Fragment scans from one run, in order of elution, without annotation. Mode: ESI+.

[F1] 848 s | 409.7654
    393.334, int 22
    392.236, int 18
    391.259, int 100
    365.308, int 10
    364.306, int 14
    350.305, int 10
    339.179, int 16
    295.164, int 16
    285.156, int 41
    283.146, int 31
    267.074, int 12
    204.088, int 13
    172.067, int 50
    161.028, int 13

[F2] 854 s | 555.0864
    538.464, int 13
    537.620, int 19
    537.373, int 65
    536.444, int 100
    535.541, int 20
    535.353, int 30
    511.179, int 23
    383.408, int 9
    371.187, int 12
    310.205, int 31
    298.125, int 12
    283.174, int 10
    273.095, int 27
    264.237, int 9

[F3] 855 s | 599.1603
    597.364, int 59
    595.252, int 22
    582.492, int 100
    581.366, int 47
    580.470, int 32
    579.469, int 43
    562.481, int 19
    555.202, int 46
    546.303, int 17
    538.525, int 23
    537.233, int 26
    536.432, int 25
    512.192, int 31
    333.091, int 18

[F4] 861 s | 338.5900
    322.308, int 18
    321.263, int 100
    304.273, int 25
    303.299, int 100
    268.185, int 7
    240.199, int 7
    226.201, int 11
    212.177, int 6
    198.097, int 9
    191.107, int 6
    177.182, int 9
    163.114, int 13
    149.132, int 14
    135.105, int 18

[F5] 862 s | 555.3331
    538.365, int 22
    537.465, int 37
    536.486, int 100
    535.502, int 23
    520.555, int 11
    511.180, int 13
    509.324, int 8
    347.121, int 9
    311.197, int 8
    310.259, int 40
    300.254, int 14
    299.229, int 9
    298.269, int 23
    282.285, int 33

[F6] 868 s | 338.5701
    322.310, int 20
    321.275, int 79
    304.207, int 11
    303.268, int 100
    279.173, int 8
    263.139, int 9
    240.136, int 6
    177.134, int 8
    163.084, int 10
    149.154, int 14
    135.111, int 16
    125.129, int 12
    121.049, int 10
    109.070, int 8

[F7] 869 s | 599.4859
    597.284, int 20
    582.454, int 86
    581.358, int 100
    580.457, int 22
    580.212, int 27
    579.511, int 37
    556.238, int 35
    555.286, int 84
    537.277, int 33
    531.260, int 24
    527.576, int 36
    432.216, int 36
    371.204, int 26
    321.176, int 27

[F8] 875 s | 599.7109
    583.502, int 39
    582.389, int 100
    581.697, int 25
    581.241, int 55
    580.671, int 22
    580.430, int 46
    556.276, int 35
    555.240, int 42
    545.483, int 37
    536.449, int 31
    432.198, int 92
    399.204, int 65
    323.258, int 22
    303.026, int 35

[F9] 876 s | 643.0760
    641.245, int 36
    640.421, int 39
    626.416, int 48
    625.481, int 71
    624.396, int 41
    599.209, int 100
    597.408, int 43
    573.314, int 37
    556.206, int 36
    555.174, int 37
    531.523, int 37
    361.180, int 46
    359.210, int 100
    303.092, int 50

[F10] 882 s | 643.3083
    641.395, int 20
    639.332, int 22
    625.337, int 52
    624.431, int 100
    623.359, int 33
    605.326, int 18
    599.271, int 38
    556.224, int 18
    361.359, int 28
    359.222, int 27
    343.341, int 22
    339.224, int 22
    333.089, int 16
    304.147, int 15

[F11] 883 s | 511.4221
    507.301, int 12
    495.309, int 10
    494.490, int 15
    493.357, int 11
    493.167, int 17
    492.556, int 17
    492.335, int 34
    491.496, int 100
    490.471, int 13
    467.250, int 20
    407.236, int 12
    348.277, int 18
    283.193, int 37
    256.234, int 46

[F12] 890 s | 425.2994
    423.171, int 100
    408.275, int 8
    407.960, int 8
    407.320, int 30
    406.334, int 27
    405.231, int 9
    380.365, int 10
    356.939, int 9
    355.168, int 10
    327.151, int 9
    281.186, int 9
    215.120, int 27
    147.050, int 7
    132.935, int 12

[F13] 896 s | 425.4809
    409.337, int 35
    408.243, int 26
    407.281, int 100
    406.909, int 30
    406.414, int 35
    396.303, int 17
    379.123, int 18
    365.234, int 48
    357.080, int 33
    320.053, int 19
    299.193, int 24
    258.843, int 19
    156.050, int 27
    147.172, int 18

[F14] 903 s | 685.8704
    683.304, int 88
    682.307, int 69
    666.493, int 100
    651.355, int 81
    639.241, int 29
    601.616, int 36
    599.274, int 53
    588.514, int 29
    515.315, int 55
    435.117, int 50
    434.366, int 39
    420.241, int 36
    362.147, int 64
    330.803, int 39

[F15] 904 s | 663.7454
    608.288, int 26
    607.302, int 100
    553.264, int 4
    552.276, int 40
    551.335, int 83
    497.272, int 5
    496.266, int 19
    495.271, int 32

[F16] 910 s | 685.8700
    666.309, int 63
    649.414, int 45
    615.532, int 62
    600.202, int 58
    599.491, int 67
    599.242, int 100
    597.150, int 50
    528.024, int 48
    500.460, int 61
    448.147, int 44
    431.210, int 60
    428.991, int 47
    416.178, int 53
    288.178, int 52

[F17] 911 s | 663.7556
    609.344, int 4
    608.294, int 26
    607.347, int 100
    553.246, int 4
    552.259, int 41
    551.296, int 90
    497.296, int 6
    496.265, int 24
    495.244, int 27

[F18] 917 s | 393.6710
    375.240, int 4
    335.225, int 15
    323.195, int 5
    309.154, int 5
    270.161, int 7
    269.166, int 40
    268.144, int 100
    267.152, int 20
    251.185, int 7
    241.115, int 5
    227.165, int 4
    211.098, int 8
    199.086, int 6
    134.090, int 4

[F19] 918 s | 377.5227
    307.219, int 17
    297.197, int 13
    294.202, int 23
    293.173, int 100
    283.279, int 19
    279.200, int 8
    269.204, int 10
    253.178, int 23
    252.132, int 10
    251.162, int 41
    227.162, int 11
    223.137, int 9
    199.117, int 8
    183.102, int 15

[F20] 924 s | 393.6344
    375.273, int 5
    335.191, int 10
    323.166, int 6
    309.137, int 6
    270.144, int 7
    269.138, int 38
    268.127, int 100
    267.131, int 18
    251.165, int 8
    241.107, int 5
    227.136, int 4
    226.114, int 4
    211.147, int 11
    199.041, int 6

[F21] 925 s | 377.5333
    335.251, int 8
    307.184, int 21
    297.175, int 16
    294.126, int 18
    293.180, int 100
    283.140, int 11
    253.143, int 40
    252.149, int 13
    251.147, int 51
    237.115, int 11
    211.133, int 10
    195.103, int 11
    185.081, int 10
    183.161, int 10

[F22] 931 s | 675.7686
    667.956, int 10
    660.126, int 15
    658.550, int 11
    656.338, int 10
    641.089, int 100
    623.046, int 13
    573.410, int 10
    541.257, int 81
    475.185, int 16
    419.121, int 49
    350.151, int 11
    337.197, int 32
    336.210, int 19
    335.135, int 12

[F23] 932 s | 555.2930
    553.322, int 12
    538.355, int 12
    537.404, int 54
    536.481, int 100
    512.203, int 14
    511.205, int 22
    509.246, int 10
    405.197, int 15
    371.163, int 16
    327.227, int 16
    310.228, int 47
    298.259, int 37
    282.272, int 14
    264.282, int 22

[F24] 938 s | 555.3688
    538.458, int 12
    538.147, int 9
    537.502, int 29
    536.506, int 100
    511.256, int 26
    467.198, int 13
    371.151, int 12
    327.180, int 22
    313.113, int 9
    311.296, int 9
    310.206, int 23
    299.211, int 10
    298.267, int 18
    282.344, int 12

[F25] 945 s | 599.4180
    597.352, int 47
    583.334, int 31
    582.407, int 24
    581.329, int 55
    580.914, int 28
    580.444, int 100
    556.254, int 26
    555.255, int 97
    541.745, int 32
    538.537, int 43
    433.293, int 49
    349.160, int 27
    319.251, int 34
    317.158, int 29

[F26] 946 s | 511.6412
    495.259, int 100
    494.391, int 30
    493.326, int 27
    467.200, int 55
    465.218, int 24
    452.413, int 31
    425.085, int 30
    395.126, int 26
    387.152, int 77
    369.134, int 89
    343.237, int 43
    325.174, int 100
    283.325, int 29
    256.180, int 67

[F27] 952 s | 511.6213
    495.363, int 37
    494.492, int 24
    493.355, int 45
    492.324, int 25
    467.195, int 100
    465.274, int 26
    449.225, int 28
    395.151, int 37
    371.114, int 20
    343.099, int 69
    327.115, int 51
    303.089, int 25
    283.185, int 36
    256.271, int 41

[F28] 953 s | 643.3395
    641.406, int 76
    626.665, int 28
    626.416, int 28
    623.578, int 24
    599.211, int 80
    556.269, int 35
    555.280, int 75
    531.329, int 25
    504.678, int 26
    497.293, int 24
    475.146, int 69
    474.113, int 24
    473.203, int 100
    453.187, int 27

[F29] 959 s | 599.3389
    597.526, int 6
    555.187, int 4
    539.272, int 3
    537.057, int 3
    514.660, int 4
    514.191, int 3
    467.181, int 3
    433.233, int 6
    321.208, int 6
    320.244, int 7
    319.210, int 45
    318.151, int 20
    317.188, int 100
    258.962, int 4

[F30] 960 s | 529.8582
    512.396, int 24
    511.371, int 100
    510.951, int 7
    485.371, int 12
    483.384, int 12
    483.089, int 12
    443.178, int 8
    413.295, int 6
    361.695, int 8
    359.105, int 8
    349.107, int 8
    316.205, int 7
    315.173, int 8
    272.272, int 8

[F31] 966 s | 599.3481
    597.376, int 100
    582.244, int 10
    580.548, int 11
    563.407, int 12
    556.203, int 22
    555.255, int 61
    511.372, int 12
    493.284, int 15
    433.235, int 58
    425.271, int 21
    331.063, int 12
    319.202, int 28
    318.082, int 17
    317.180, int 85

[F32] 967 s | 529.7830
    513.365, int 73
    512.464, int 100
    511.287, int 59
    510.292, int 17
    485.251, int 22
    483.202, int 44
    445.337, int 21
    444.166, int 18
    360.714, int 18
    349.156, int 21
    333.111, int 19
    282.187, int 29
    192.840, int 18
    176.138, int 20

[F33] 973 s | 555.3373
    553.307, int 18
    537.361, int 50
    536.472, int 100
    511.214, int 45
    467.203, int 8
    423.183, int 9
    385.668, int 8
    371.142, int 16
    327.156, int 16
    313.120, int 10
    311.328, int 12
    298.238, int 26
    264.316, int 9
    222.082, int 12

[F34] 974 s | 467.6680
    451.273, int 91
    449.266, int 86
    448.393, int 48
    423.161, int 24
    421.251, int 100
    409.304, int 21
    355.094, int 52
    339.291, int 24
    283.194, int 40
    283.021, int 36
    259.031, int 55
    242.921, int 22
    239.082, int 36
    203.022, int 25

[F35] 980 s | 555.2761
    553.313, int 22
    537.432, int 49
    536.444, int 100
    520.628, int 16
    512.296, int 29
    511.307, int 50
    467.136, int 14
    381.264, int 28
    371.126, int 28
    327.103, int 14
    300.263, int 19
    299.276, int 25
    298.234, int 31
    270.252, int 19

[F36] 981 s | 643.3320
    641.298, int 84
    606.223, int 24
    600.262, int 34
    599.210, int 100
    597.453, int 23
    556.305, int 38
    555.292, int 41
    511.302, int 36
    475.190, int 41
    474.284, int 32
    474.116, int 34
    473.140, int 80
    283.166, int 22
    243.079, int 32

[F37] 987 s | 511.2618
    495.372, int 45
    494.437, int 25
    493.354, int 46
    492.399, int 42
    467.183, int 75
    465.276, int 40
    425.163, int 40
    371.188, int 48
    343.103, int 100
    327.130, int 69
    283.172, int 43
    256.217, int 35
    221.031, int 20
    215.010, int 21

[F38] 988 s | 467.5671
    451.324, int 87
    450.337, int 34
    449.265, int 35
    423.194, int 62
    422.328, int 24
    421.955, int 24
    421.335, int 100
    420.444, int 21
    367.267, int 22
    355.064, int 39
    331.168, int 21
    283.142, int 74
    259.040, int 40
    239.084, int 49

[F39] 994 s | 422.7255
    378.202, int 3
    377.309, int 3
    364.296, int 3
    351.189, int 6
    350.220, int 11
    338.248, int 4
    337.243, int 37
    336.248, int 100
    323.220, int 3
    322.190, int 6
    296.212, int 8
    148.091, int 12
    135.089, int 3
    134.073, int 27

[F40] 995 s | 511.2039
    509.249, int 45
    495.330, int 65
    493.511, int 31
    493.182, int 63
    492.122, int 36
    467.269, int 67
    465.268, int 60
    449.270, int 43
    371.193, int 44
    343.136, int 100
    327.224, int 36
    327.057, int 58
    283.091, int 50
    256.309, int 96

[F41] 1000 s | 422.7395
    378.180, int 3
    364.298, int 3
    351.274, int 7
    350.197, int 10
    338.298, int 5
    337.247, int 29
    336.222, int 100
    323.241, int 3
    322.215, int 11
    296.190, int 3
    195.160, int 2
    148.157, int 12
    134.108, int 11
    120.070, int 3

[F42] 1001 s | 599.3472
    597.365, int 15
    581.454, int 22
    556.270, int 33
    555.214, int 100
    537.398, int 32
    511.164, int 16
    489.224, int 23
    458.100, int 15
    449.169, int 26
    406.252, int 15
    405.115, int 22
    353.170, int 12
    343.141, int 14
    281.054, int 12

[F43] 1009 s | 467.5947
    451.288, int 100
    450.201, int 38
    449.299, int 83
    423.169, int 70
    422.315, int 42
    421.257, int 36
    421.074, int 55
    355.004, int 74
    326.177, int 28
    311.362, int 24
    283.102, int 94
    280.162, int 20
    259.038, int 67
    239.128, int 69

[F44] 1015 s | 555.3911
    539.293, int 25
    537.363, int 32
    536.596, int 50
    536.436, int 100
    512.170, int 35
    511.353, int 43
    493.192, int 20
    387.048, int 30
    371.155, int 32
    347.098, int 18
    310.203, int 18
    299.247, int 23
    298.275, int 51
    280.252, int 30

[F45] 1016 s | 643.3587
    641.345, int 90
    625.414, int 37
    624.447, int 33
    599.210, int 100
    597.207, int 29
    556.272, int 36
    555.327, int 56
    511.245, int 26
    475.225, int 26
    474.159, int 34
    473.173, int 50
    441.299, int 26
    405.134, int 36
    387.283, int 27

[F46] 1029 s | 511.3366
    495.318, int 52
    494.392, int 34
    467.168, int 65
    452.398, int 41
    442.020, int 35
    428.018, int 33
    373.138, int 40
    371.167, int 53
    343.092, int 63
    327.207, int 81
    303.124, int 33
    283.126, int 56
    256.258, int 100
    215.077, int 47

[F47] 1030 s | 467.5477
    451.241, int 55
    450.299, int 50
    449.303, int 23
    449.150, int 60
    422.273, int 28
    421.206, int 31
    405.180, int 23
    355.054, int 44
    326.360, int 23
    283.109, int 100
    259.082, int 66
    242.873, int 30
    239.077, int 92
    177.213, int 27

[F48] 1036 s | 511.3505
    495.409, int 31
    495.094, int 20
    493.381, int 64
    467.199, int 46
    466.320, int 22
    465.326, int 56
    442.051, int 30
    427.116, int 21
    371.068, int 36
    343.147, int 100
    327.203, int 74
    303.041, int 38
    283.087, int 71
    256.298, int 41

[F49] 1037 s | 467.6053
    463.350, int 36
    451.218, int 53
    449.199, int 53
    448.492, int 35
    423.178, int 70
    421.236, int 68
    407.204, int 33
    355.075, int 62
    283.139, int 100
    259.054, int 66
    239.150, int 82
    231.214, int 36
    217.080, int 37
    189.038, int 36

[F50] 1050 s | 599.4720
    555.255, int 100
    538.554, int 28
    538.231, int 28
    537.225, int 59
    511.264, int 90
    494.181, int 27
    467.175, int 29
    452.304, int 30
    430.404, int 27
    416.140, int 47
    405.104, int 51
    379.165, int 39
    341.199, int 29
    312.026, int 27

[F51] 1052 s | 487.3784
    485.505, int 26
    485.342, int 42
    471.222, int 34
    470.548, int 30
    445.119, int 22
    443.097, int 24
    441.283, int 54
    441.056, int 31
    430.256, int 28
    367.243, int 26
    318.902, int 35
    315.014, int 35
    306.034, int 33
    305.106, int 100

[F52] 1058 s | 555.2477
    539.166, int 22
    538.516, int 19
    537.483, int 31
    537.225, int 33
    536.398, int 100
    535.455, int 11
    511.189, int 43
    510.324, int 18
    470.147, int 12
    310.310, int 30
    300.186, int 12
    298.242, int 32
    297.256, int 33
    296.274, int 32

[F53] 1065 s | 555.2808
    538.399, int 24
    537.690, int 16
    537.368, int 43
    536.680, int 21
    536.385, int 100
    520.517, int 17
    512.161, int 21
    511.146, int 30
    489.206, int 23
    299.244, int 18
    298.228, int 40
    297.299, int 79
    296.299, int 50
    282.131, int 26

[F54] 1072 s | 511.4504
    494.497, int 38
    493.402, int 64
    492.505, int 44
    490.989, int 54
    488.948, int 36
    469.229, int 42
    467.162, int 90
    466.955, int 39
    405.242, int 43
    397.195, int 37
    379.186, int 51
    327.115, int 73
    283.234, int 72
    256.202, int 100

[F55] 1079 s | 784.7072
    782.503, int 50
    774.563, int 52
    771.681, int 44
    769.430, int 52
    765.470, int 100
    762.516, int 64
    758.040, int 34
    743.304, int 30
    737.108, int 34
    634.994, int 39
    528.268, int 63
    502.294, int 29
    500.054, int 32
    336.022, int 32

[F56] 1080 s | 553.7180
    551.664, int 5
    544.741, int 4
    537.385, int 5
    536.605, int 6
    536.395, int 13
    535.443, int 7
    534.512, int 7
    310.197, int 8
    300.315, int 17
    299.256, int 4
    298.226, int 12
    297.278, int 34
    296.262, int 100
    282.263, int 8

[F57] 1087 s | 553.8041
    537.854, int 5
    537.502, int 5
    536.400, int 16
    535.689, int 4
    535.497, int 7
    534.482, int 14
    511.170, int 10
    326.255, int 4
    310.225, int 6
    300.261, int 14
    298.282, int 8
    297.252, int 19
    296.301, int 100
    282.208, int 9

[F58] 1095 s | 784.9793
    775.312, int 47
    771.084, int 100
    766.541, int 51
    766.302, int 68
    765.111, int 100
    763.927, int 76
    758.559, int 63
    729.464, int 54
    721.493, int 55
    635.361, int 46
    549.472, int 46
    528.454, int 98
    502.247, int 74
    480.272, int 46

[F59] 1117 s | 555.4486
    547.866, int 37
    546.249, int 69
    537.567, int 31
    536.389, int 73
    532.047, int 37
    520.423, int 33
    512.250, int 42
    511.216, int 100
    510.233, int 44
    495.335, int 43
    483.491, int 32
    383.366, int 29
    362.850, int 38
    361.871, int 85

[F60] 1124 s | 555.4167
    552.723, int 34
    538.214, int 39
    537.902, int 34
    533.871, int 30
    528.773, int 40
    528.080, int 32
    520.772, int 36
    511.251, int 100
    509.732, int 47
    499.720, int 38
    495.043, int 32
    493.677, int 29
    362.862, int 40
    361.847, int 55

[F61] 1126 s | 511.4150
    502.829, int 74
    502.399, int 50
    501.825, int 47
    496.759, int 74
    494.842, int 62
    493.307, int 100
    491.415, int 46
    488.100, int 57
    486.815, int 69
    483.894, int 49
    467.228, int 48
    463.920, int 56
    454.553, int 66
    423.162, int 44

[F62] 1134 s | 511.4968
    503.526, int 82
    499.397, int 91
    496.945, int 90
    495.234, int 65
    494.895, int 72
    494.543, int 91
    493.255, int 80
    492.345, int 70
    491.595, int 68
    490.985, int 84
    482.713, int 100
    468.671, int 80
    467.124, int 79
    361.152, int 79

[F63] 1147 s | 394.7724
    363.129, int 14
    335.212, int 34
    305.185, int 13
    293.168, int 14
    283.129, int 17
    271.155, int 12
    270.141, int 28
    269.175, int 66
    268.141, int 100
    267.136, int 19
    253.025, int 13
    251.038, int 12
    187.131, int 14
    134.063, int 12

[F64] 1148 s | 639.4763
    622.959, int 12
    622.204, int 36
    621.810, int 9
    621.273, int 100
    620.914, int 11
    607.806, int 9
    598.553, int 9
    596.851, int 7
    567.490, int 8
    516.178, int 6
    489.303, int 6
    427.148, int 6
    215.029, int 10
    210.148, int 6

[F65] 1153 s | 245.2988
    226.933, int 9
    225.043, int 14
    223.241, int 8
    217.058, int 35
    209.139, int 14
    201.094, int 13
    194.928, int 7
    189.052, int 9
    187.235, int 17
    187.068, int 14
    175.027, int 10
    147.116, int 15
    137.960, int 15
    120.088, int 100

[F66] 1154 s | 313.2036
    302.336, int 51
    295.111, int 33
    293.147, int 31
    292.022, int 38
    291.366, int 28
    284.837, int 27
    283.054, int 31
    275.747, int 23
    257.177, int 100
    255.178, int 35
    237.249, int 45
    177.147, int 26
    127.010, int 56
    111.047, int 47

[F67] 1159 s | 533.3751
    531.198, int 22
    525.084, int 74
    516.336, int 25
    513.744, int 42
    505.022, int 22
    490.334, int 30
    486.053, int 27
    477.959, int 100
    467.869, int 24
    446.238, int 21
    339.144, int 21
    215.058, int 26
    195.101, int 26
    171.125, int 36

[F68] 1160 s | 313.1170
    309.991, int 62
    306.211, int 66
    295.956, int 40
    295.175, int 32
    271.053, int 22
    265.174, int 80
    239.074, int 44
    237.117, int 34
    225.066, int 53
    213.961, int 30
    173.071, int 23
    159.109, int 39
    151.060, int 100
    145.022, int 29

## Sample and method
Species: Fungi
Mass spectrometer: amaZon X
Preparation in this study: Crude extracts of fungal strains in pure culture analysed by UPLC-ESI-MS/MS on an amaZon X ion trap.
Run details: setting: root endosphere isolate; method: UPLC-ESI-MS/MS, amaZon X; material: crude extract of pure fungal culture
Data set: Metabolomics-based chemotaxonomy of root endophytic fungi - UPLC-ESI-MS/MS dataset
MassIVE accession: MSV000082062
